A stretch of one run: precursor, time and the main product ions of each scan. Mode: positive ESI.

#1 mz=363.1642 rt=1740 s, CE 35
|| m/z || Relative ||
|| 185.1067 || 14.4 ||
|| 202.0525 || 3.9 ||
|| 202.9548 || 16.2 ||
|| 217.0368 || 3.7 ||
|| 227.0949 || 15.3 ||
|| 247.0250 || 4.4 ||
|| 269.2178 || 6.8 ||
|| 279.1196 || 4.3 ||
|| 293.2192 || 4.7 ||
|| 305.1002 || 9.9 ||
|| 321.0106 || 15.3 ||
|| 329.0694 || 10.3 ||
|| 347.0707 || 52.6 ||
|| 348.1314 || 100.0 ||

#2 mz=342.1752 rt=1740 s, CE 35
|| m/z || Relative ||
|| 116.9341 || 11.1 ||
|| 134.9749 || 100.0 ||
|| 180.0078 || 6.2 ||
|| 210.0488 || 35.7 ||
|| 212.9097 || 8.2 ||
|| 256.0502 || 6.0 ||
|| 282.2318 || 13.1 ||
|| 297.0891 || 34.2 ||
|| 298.1346 || 7.6 ||
|| 300.0312 || 8.3 ||
|| 306.2008 || 16.1 ||
|| 306.8699 || 14.5 ||
|| 325.2997 || 14.6 ||
|| 332.8294 || 9.3 ||

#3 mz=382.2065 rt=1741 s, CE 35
|| m/z || Relative ||
|| 130.9935 || 15.3 ||
|| 135.9942 || 13.1 ||
|| 137.0964 || 22.9 ||
|| 166.9617 || 100.0 ||
|| 185.1454 || 14.5 ||
|| 202.0279 || 19.6 ||
|| 220.1646 || 73.7 ||
|| 253.0993 || 38.2 ||
|| 293.1743 || 14.0 ||
|| 328.1944 || 11.7 ||
|| 345.9225 || 20.5 ||
|| 346.7968 || 20.3 ||
|| 364.0438 || 83.6 ||
|| 364.7998 || 9.4 ||

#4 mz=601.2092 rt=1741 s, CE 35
|| m/z || Relative ||
|| 375.0630 || 3.6 ||
|| 425.2841 || 16.4 ||
|| 439.1879 || 100.0 ||
|| 440.2998 || 3.5 ||
|| 443.1055 || 3.8 ||
|| 449.6976 || 6.5 ||
|| 453.1478 || 5.5 ||
|| 470.2084 || 4.6 ||
|| 472.2571 || 12.5 ||
|| 483.4070 || 9.0 ||
|| 486.4721 || 18.6 ||
|| 547.2115 || 5.1 ||
|| 583.3196 || 8.9 ||
|| 592.4842 || 4.8 ||

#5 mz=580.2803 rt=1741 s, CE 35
|| m/z || Relative ||
|| 239.0795 || 100.0 ||
|| 400.2316 || 2.5 ||
|| 400.9664 || 6.2 ||
|| 562.0897 || 2.7 ||

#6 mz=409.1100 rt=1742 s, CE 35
|| m/z || Relative ||
|| 200.9656 || 7.6 ||
|| 213.1818 || 16.0 ||
|| 247.0388 || 72.6 ||
|| 261.1806 || 36.0 ||
|| 262.1959 || 20.5 ||
|| 277.1753 || 12.3 ||
|| 289.0165 || 10.4 ||
|| 289.9533 || 30.5 ||
|| 291.0305 || 100.0 ||
|| 345.0246 || 8.4 ||
|| 349.1083 || 8.1 ||
|| 379.1049 || 80.6 ||
|| 391.1967 || 34.5 ||
|| 400.2321 || 29.9 ||

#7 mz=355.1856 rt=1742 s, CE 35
|| m/z || Relative ||
|| 162.9772 || 13.7 ||
|| 166.0933 || 39.3 ||
|| 184.1548 || 39.9 ||
|| 190.1390 || 100.0 ||
|| 237.0539 || 95.6 ||
|| 254.7936 || 19.2 ||
|| 259.0949 || 12.1 ||
|| 269.0635 || 12.5 ||
|| 277.1496 || 13.4 ||
|| 311.2069 || 17.4 ||
|| 313.8462 || 18.7 ||
|| 333.0972 || 14.0 ||
|| 337.1921 || 62.6 ||
|| 338.2756 || 13.0 ||

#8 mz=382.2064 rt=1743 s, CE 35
|| m/z || Relative ||
|| 131.0114 || 14.8 ||
|| 137.0461 || 13.9 ||
|| 166.9603 || 58.2 ||
|| 185.0910 || 8.3 ||
|| 202.0530 || 14.8 ||
|| 220.0869 || 73.8 ||
|| 253.0727 || 15.9 ||
|| 292.6942 || 12.2 ||
|| 328.0277 || 12.4 ||
|| 328.7488 || 11.9 ||
|| 337.1748 || 7.6 ||
|| 346.0538 || 12.1 ||
|| 346.7679 || 10.0 ||
|| 364.0401 || 100.0 ||

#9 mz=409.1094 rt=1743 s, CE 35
|| m/z || Relative ||
|| 247.0256 || 100.0 ||
|| 258.1996 || 9.1 ||
|| 260.2598 || 19.9 ||
|| 261.2373 || 49.9 ||
|| 262.2404 || 9.8 ||
|| 290.1165 || 30.3 ||
|| 290.9220 || 69.2 ||
|| 349.0824 || 7.6 ||
|| 351.3186 || 16.1 ||
|| 362.3355 || 6.0 ||
|| 363.1521 || 12.6 ||
|| 379.0565 || 75.7 ||
|| 391.0514 || 38.3 ||
|| 399.9526 || 31.8 ||

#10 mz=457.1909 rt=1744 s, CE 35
|| m/z || Relative ||
|| 249.0838 || 2.9 ||
|| 250.1439 || 2.8 ||
|| 275.9603 || 3.4 ||
|| 277.0210 || 3.1 ||
|| 280.7948 || 7.5 ||
|| 295.1367 || 6.4 ||
|| 296.2013 || 3.1 ||
|| 320.8716 || 34.5 ||
|| 338.8683 || 37.4 ||
|| 380.0096 || 2.4 ||
|| 403.2537 || 2.7 ||
|| 425.0632 || 2.8 ||
|| 439.1971 || 100.0 ||
|| 448.1299 || 3.8 ||

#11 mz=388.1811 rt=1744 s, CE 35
|| m/z || Relative ||
|| 163.0350 || 5.3 ||
|| 191.1169 || 4.9 ||
|| 195.1596 || 6.7 ||
|| 209.0872 || 100.0 ||
|| 226.2261 || 3.0 ||
|| 369.9629 || 10.7 ||
|| 370.8940 || 7.1 ||

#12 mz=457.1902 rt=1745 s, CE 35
|| m/z || Relative ||
|| 158.8551 || 2.9 ||
|| 162.8927 || 8.8 ||
|| 249.0377 || 5.0 ||
|| 277.1252 || 3.4 ||
|| 280.7747 || 9.1 ||
|| 320.1230 || 13.1 ||
|| 320.9513 || 21.0 ||
|| 338.8041 || 24.6 ||
|| 385.7983 || 3.3 ||
|| 421.3337 || 4.5 ||
|| 439.2497 || 100.0 ||
|| 440.1395 || 3.0 ||
|| 440.9207 || 6.0 ||
|| 449.1867 || 7.5 ||

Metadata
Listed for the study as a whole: Petroselinum crispum, blank sample
Mass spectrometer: LTQ-FT (Thermo Fisher Scientific)
This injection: tissue: shoot; organism: Petroselinum crispum; treatment: greenhouse grown, 34S labeled
Data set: LC-MS analysis of parsley
